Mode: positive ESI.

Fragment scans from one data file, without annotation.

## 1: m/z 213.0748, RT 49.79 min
56.965,3; 94.930,13; 195.064,8; 196.048,49; 213.075,100

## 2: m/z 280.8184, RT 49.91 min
112.896,100; 122.925,10

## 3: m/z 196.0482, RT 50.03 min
112.896,6; 196.048,100

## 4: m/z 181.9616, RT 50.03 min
94.930,4; 151.951,6; 181.962,100

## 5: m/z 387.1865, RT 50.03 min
196.048,12; 212.842,42; 213.075,100

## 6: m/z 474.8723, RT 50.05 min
222.988,100; 306.950,21

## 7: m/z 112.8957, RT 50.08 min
112.087,1; 112.875,1; 112.896,100; 112.916,1; 113.107,3

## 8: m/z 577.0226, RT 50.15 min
208.972,38; 212.853,20; 222.988,100; 392.997,41

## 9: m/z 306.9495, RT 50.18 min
139.915,13; 222.988,100

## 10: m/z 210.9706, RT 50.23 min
192.960,3; 193.944,7; 210.971,100

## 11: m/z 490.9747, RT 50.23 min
222.988,100; 227.950,10; 323.940,5; 407.014,17

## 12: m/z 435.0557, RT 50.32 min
222.988,100; 251.031,91

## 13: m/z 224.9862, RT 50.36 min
139.915,12; 141.913,10; 206.977,3; 224.987,100

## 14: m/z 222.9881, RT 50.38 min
87.100,1; 162.956,1; 204.978,2; 222.988,100

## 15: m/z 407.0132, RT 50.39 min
222.988,100

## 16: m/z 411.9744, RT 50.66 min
222.988,100; 227.949,31; 411.975,5

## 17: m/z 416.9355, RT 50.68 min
163.951,10; 227.949,100; 416.935,4

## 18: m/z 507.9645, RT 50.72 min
222.988,100; 323.940,6; 407.013,12

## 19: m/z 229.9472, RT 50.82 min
163.951,9; 165.949,23; 229.947,100

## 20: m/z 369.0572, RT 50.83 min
222.988,100

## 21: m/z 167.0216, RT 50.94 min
56.050,42; 84.960,33; 102.055,46; 103.058,74; 167.022,100

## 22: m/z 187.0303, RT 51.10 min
169.019,45; 170.004,16; 187.030,100

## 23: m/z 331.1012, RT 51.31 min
185.032,27; 227.949,43; 229.947,100

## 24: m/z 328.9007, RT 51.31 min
163.951,8; 227.949,100

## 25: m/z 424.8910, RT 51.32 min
222.988,100; 323.940,8

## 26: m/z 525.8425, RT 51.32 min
222.988,100; 323.940,33

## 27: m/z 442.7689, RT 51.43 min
139.915,100; 240.866,53

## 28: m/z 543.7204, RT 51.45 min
139.915,100; 240.866,65; 341.818,23

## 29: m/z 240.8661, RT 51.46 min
139.915,100

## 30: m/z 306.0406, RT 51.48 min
144.048,5; 306.041,100

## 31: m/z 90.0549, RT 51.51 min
44.049,100; 90.055,51

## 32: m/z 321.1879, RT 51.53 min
70.065,49; 175.119,100

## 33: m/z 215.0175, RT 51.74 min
98.996,100; 154.986,9; 215.018,28

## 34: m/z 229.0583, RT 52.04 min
168.006,7; 211.047,15; 229.058,100

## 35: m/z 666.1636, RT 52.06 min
148.060,5; 161.995,45; 222.989,8; 324.048,100

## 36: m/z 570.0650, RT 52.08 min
163.951,7; 227.949,100

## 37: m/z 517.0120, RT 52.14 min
174.896,100; 381.079,8

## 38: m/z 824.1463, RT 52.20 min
139.915,100; 381.080,56; 482.031,11

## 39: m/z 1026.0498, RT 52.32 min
139.915,98; 240.866,66; 341.818,100; 381.081,12

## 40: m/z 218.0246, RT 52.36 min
218.025,100

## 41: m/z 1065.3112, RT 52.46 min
381.079,100

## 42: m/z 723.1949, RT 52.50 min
381.080,100

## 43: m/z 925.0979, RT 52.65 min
139.915,98; 240.866,100; 381.079,19

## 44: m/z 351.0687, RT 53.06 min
351.069,100

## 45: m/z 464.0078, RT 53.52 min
107.049,5; 384.052,100

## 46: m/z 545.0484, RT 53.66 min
147.077,4; 185.033,16; 186.036,6; 318.041,100; 319.044,16

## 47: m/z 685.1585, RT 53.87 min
343.043,100; 381.001,11; 381.080,30

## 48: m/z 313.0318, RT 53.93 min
313.033,100; 313.081,6; 313.175,13

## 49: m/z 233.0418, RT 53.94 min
84.045,57; 111.044,100; 161.961,49

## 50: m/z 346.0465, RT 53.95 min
56.050,3; 60.045,3; 106.050,4; 152.056,4; 184.060,3; 214.082,4; 328.037,3; 346.047,100

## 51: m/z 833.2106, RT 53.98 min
343.043,91; 529.132,100

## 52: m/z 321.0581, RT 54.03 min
79.018,9; 84.045,6; 125.023,40; 143.034,33; 321.058,100

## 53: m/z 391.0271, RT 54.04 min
391.028,100

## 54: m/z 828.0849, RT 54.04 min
174.887,47; 485.969,100

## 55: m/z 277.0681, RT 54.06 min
84.044,3; 130.050,1; 147.077,1; 148.061,2; 277.069,100

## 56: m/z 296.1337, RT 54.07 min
58.065,100

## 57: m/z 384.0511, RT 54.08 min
201.016,7; 220.120,3; 384.052,100

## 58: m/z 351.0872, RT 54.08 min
351.088,100

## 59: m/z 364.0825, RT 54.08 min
364.083,100

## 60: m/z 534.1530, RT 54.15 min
60.056,8; 70.065,33; 116.070,5; 175.119,100

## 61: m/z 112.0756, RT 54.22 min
70.065,100; 112.076,8

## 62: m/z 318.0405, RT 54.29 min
201.016,12; 318.041,100

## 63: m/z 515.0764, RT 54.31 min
318.041,100
